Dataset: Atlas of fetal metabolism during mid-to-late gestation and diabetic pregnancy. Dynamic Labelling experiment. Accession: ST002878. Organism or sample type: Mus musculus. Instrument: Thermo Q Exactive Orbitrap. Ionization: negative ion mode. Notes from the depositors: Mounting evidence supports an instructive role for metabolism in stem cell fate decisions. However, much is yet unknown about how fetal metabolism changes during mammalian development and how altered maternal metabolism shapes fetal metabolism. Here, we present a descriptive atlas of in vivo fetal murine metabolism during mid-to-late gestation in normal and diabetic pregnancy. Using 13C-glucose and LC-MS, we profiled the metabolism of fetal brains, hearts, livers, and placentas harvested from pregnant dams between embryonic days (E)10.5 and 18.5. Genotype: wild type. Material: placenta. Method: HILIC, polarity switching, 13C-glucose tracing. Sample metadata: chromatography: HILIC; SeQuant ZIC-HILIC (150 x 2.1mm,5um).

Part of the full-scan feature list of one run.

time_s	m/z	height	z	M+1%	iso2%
522	320.066	1.9e5	-	-	-
522	504.082	1.9e5	1	22	-
522	292.042	1.3e5	-	-	-
522	314.964	8.3e4	-	-	-
522	143.044	8.0e4	-	-	-
522	293.045	7.6e4	1	30	-
522	272.088	6.9e4	-	-	-
522	123.900	3.9e4	-	-	-
522	241.543	3.6e4	-	-	-
522	602.058	3.3e4	-	-	-
522	624.040	3.0e4	-	-	-
522	175.017	2.7e4	-	-	-
522	160.960	2.5e4	-	-	-
522	478.826	2.3e4	-	-	-
522	167.943	2.2e4	-	-	-
522	224.032	1.8e4	-	-	-
522	444.142	1.4e4	-	-	-
525	125.023	1.5e5	-	-	-
525	228.047	1.2e5	-	-	-
525	320.995	1.0e5	-	-	-
525	141.018	9.7e4	-	-	-
525	219.047	7.5e4	-	-	-
525	444.089	7.1e4	-	-	-
525	285.018	6.9e4	-	-	-
525	338.987	6.0e4	-	-	-
525	281.087	5.6e4	-	-	-
525	235.990	4.6e4	-	-	-
525	526.063	4.4e4	-	-	-
525	418.972	3.7e4	-	-	-
525	177.032	3.6e4	-	-	-
525	302.985	3.6e4	-	-	-
525	439.095	3.3e4	-	-	-
525	398.129	2.7e4	-	-	-
525	721.094	2.5e4	-	-	-
525	520.055	2.3e4	-	-	-
525	745.178	2.0e4	-	-	-
529	283.029	1.9e5	-	-	-
529	75.007	1.5e5	-	-	-
529	117.018	1.4e5	-	-	-
529	221.065	1.3e5	-	-	-
529	99.007	1.0e5	-	-	-
529	217.028	1.0e5	-	-	-
529	361.005	9.9e4	-	-	-
529	228.995	8.8e4	-	-	-
529	241.029	7.8e4	-	-	-
529	159.028	7.6e4	-	-	-
529	282.027	7.3e4	-	-	-
529	143.033	7.3e4	-	-	-
529	157.010	6.7e4	-	-	-
529	177.039	6.5e4	-	-	-
529	234.912	6.2e4	-	-	-
529	97.028	4.0e4	-	-	-
529	421.074	3.7e4	-	-	-
529	348.954	3.6e4	-	-	-
529	221.011	3.6e4	-	-	-
529	196.011	3.5e4	-	-	-
529	336.969	3.5e4	-	-	-
529	183.026	3.4e4	-	-	-
529	644.178	3.2e4	-	-	-
529	360.008	3.1e4	-	-	-
529	263.076	3.0e4	-	-	-
529	453.073	2.7e4	-	-	-
529	313.033	2.6e4	-	-	-
529	358.124	2.5e4	-	-	-
529	623.118	2.0e4	-	-	-
529	503.076	1.9e4	-	-	-
529	156.011	1.4e4	-	-	-
529	139.050	1.4e4	-	-	-
532	195.991	2.1e5	-	-	-
532	319.042	1.7e5	1	11	-
532	405.099	1.6e5	1	15	-
532	230.995	1.6e5	-	-	-
532	425.128	1.5e5	1	20	-
532	443.138	8.7e4	-	-	-
532	426.063	5.5e4	-	-	-
532	271.104	5.2e4	-	-	-
532	171.999	4.8e4	-	-	-
532	246.967	3.8e4	-	-	-
532	826.944	3.2e4	-	-	-
532	539.136	3.0e4	-	-	-
532	150.979	2.7e4	-	-	-
532	722.959	2.6e4	-	-	-
532	645.100	2.2e4	-	-	-
532	83.012	2.2e4	-	-	-
532	480.980	2.2e4	-	-	-
532	270.028	1.9e4	-	-	-
532	119.033	1.8e4	-	-	-
532	525.141	1.8e4	-	-	-
536	535.034	2.0e5	-	-	-
536	453.018	1.9e5	-	-	-
536	285.029	1.7e5	-	-	-
536	343.993	1.3e5	-	-	-
536	609.008	1.3e5	1	17	-
536	685.003	1.3e5	-	-	-
536	706.985	1.2e5	-	-	-
536	593.047	7.8e4	-	-	-
536	283.524	7.2e4	2	27	-
536	603.001	5.3e4	-	-	-
536	590.036	4.1e4	-	-	-
536	728.967	3.8e4	-	-	-
536	528.060	3.8e4	-	-	-
536	624.983	2.8e4	-	-	-
536	459.039	2.7e4	-	-	-
536	481.048	2.6e4	-	-	-
536	750.949	2.6e4	-	-	-
536	311.096	2.4e4	-	-	-
536	285.531	2.0e4	-	-	-
539	258.991	1.5e5	-	-	-
539	447.060	1.1e5	-	-	-
539	402.079	8.0e4	-	-	-
539	262.993	7.4e4	-	-	-
539	304.059	5.2e4	-	-	-
539	772.215	5.1e4	-	-	-
539	158.008	1.9e4	-	-	-
539	137.023	1.1e4	-	-	-
542	536.066	2.0e5	1	13	-
542	203.102	1.0e5	-	-	-
542	482.007	4.7e4	-	-	-
542	630.990	4.5e4	-	-	-
542	387.106	4.2e4	-	-	-
542	469.042	3.5e4	-	-	-
542	267.530	3.4e4	-	-	-
542	300.884	3.1e4	-	-	-
542	200.985	3.0e4	-	-	-
542	385.604	2.5e4	-	-	-
542	247.031	2.3e4	-	-	-
542	280.881	2.2e4	-	-	-
542	431.095	2.2e4	-	-	-
542	316.024	1.8e4	-	-	-
542	331.070	1.8e4	-	-	-
542	267.957	1.8e4	-	-	-
542	155.106	1.3e4	-	-	-
542	125.898	1.2e4	-	-	-
546	384.031	1.9e5	1	10	-
546	224.914	1.0e5	-	-	-
546	180.520	7.5e4	-	-	-
546	282.083	6.2e4	-	-	-
546	175.023	6.1e4	-	-	-
546	281.003	6.1e4	-	-	-
546	240.888	3.2e4	-	-	-
546	208.933	3.1e4	-	-	-
546	364.080	2.9e4	-	-	-
549	378.979	6.1e4	-	-	-
549	406.013	4.8e4	-	-	-
549	160.960	4.0e4	-	-	-
549	212.953	3.9e4	-	-	-
549	264.907	3.9e4	-	-	-
549	263.040	3.6e4	-	-	-
549	600.126	3.4e4	-	-	-
549	168.980	3.2e4	-	-	-
549	259.036	2.5e4	-	-	-
549	259.010	2.2e4	-	-	-
549	140.045	1.1e4	-	-	-
552	199.000	1.3e5	-	-	-
552	383.999	4.9e4	-	-	-
552	145.050	2.5e4	-	-	-
552	203.013	2.3e4	-	-	-
552	152.070	1.2e4	-	-	-
552	139.050	9.0e3	-	-	-
556	209.029	1.8e5	-	-	-
556	298.022	1.0e5	-	-	-
556	625.945	9.8e4	-	-	-
556	349.053	8.0e4	-	-	-
556	226.038	7.2e4	-	-	-
556	336.998	4.7e4	-	-	-
556	254.033	4.2e4	-	-	-
556	329.020	4.0e4	-	-	-
556	252.923	4.0e4	-	-	-
556	544.932	3.4e4	-	-	-
556	312.890	2.7e4	-	-	-
556	316.033	2.5e4	-	-	-
556	192.022	2.4e4	-	-	-
556	257.077	2.3e4	-	-	-
556	332.108	1.9e4	-	-	-
556	94.976	1.8e4	-	-	-
556	362.119	1.7e4	-	-	-
556	220.982	1.5e4	-	-	-
556	166.956	1.1e4	-	-	-
556	186.077	1.1e4	-	-	-
559	647.926	7.9e4	-	-	-
559	571.932	7.5e4	-	-	-
559	446.957	7.4e4	-	-	-
559	359.988	7.3e4	-	-	-
559	308.977	6.8e4	-	-	-
559	669.908	6.6e4	-	-	-
559	158.923	5.7e4	-	-	-
559	211.000	5.7e4	-	-	-
559	480.970	5.2e4	-	-	-
559	543.942	5.2e4	-	-	-
559	565.924	3.9e4	-	-	-
559	522.951	3.6e4	-	-	-
559	468.938	3.5e4	-	-	-
559	307.150	3.5e4	-	-	-
559	198.935	3.3e4	-	-	-
559	118.997	3.2e4	-	-	-
559	691.890	2.9e4	-	-	-
559	297.069	2.7e4	-	-	-
559	149.008	2.6e4	-	-	-
559	195.007	2.4e4	-	-	-
559	158.125	2.0e4	-	-	-
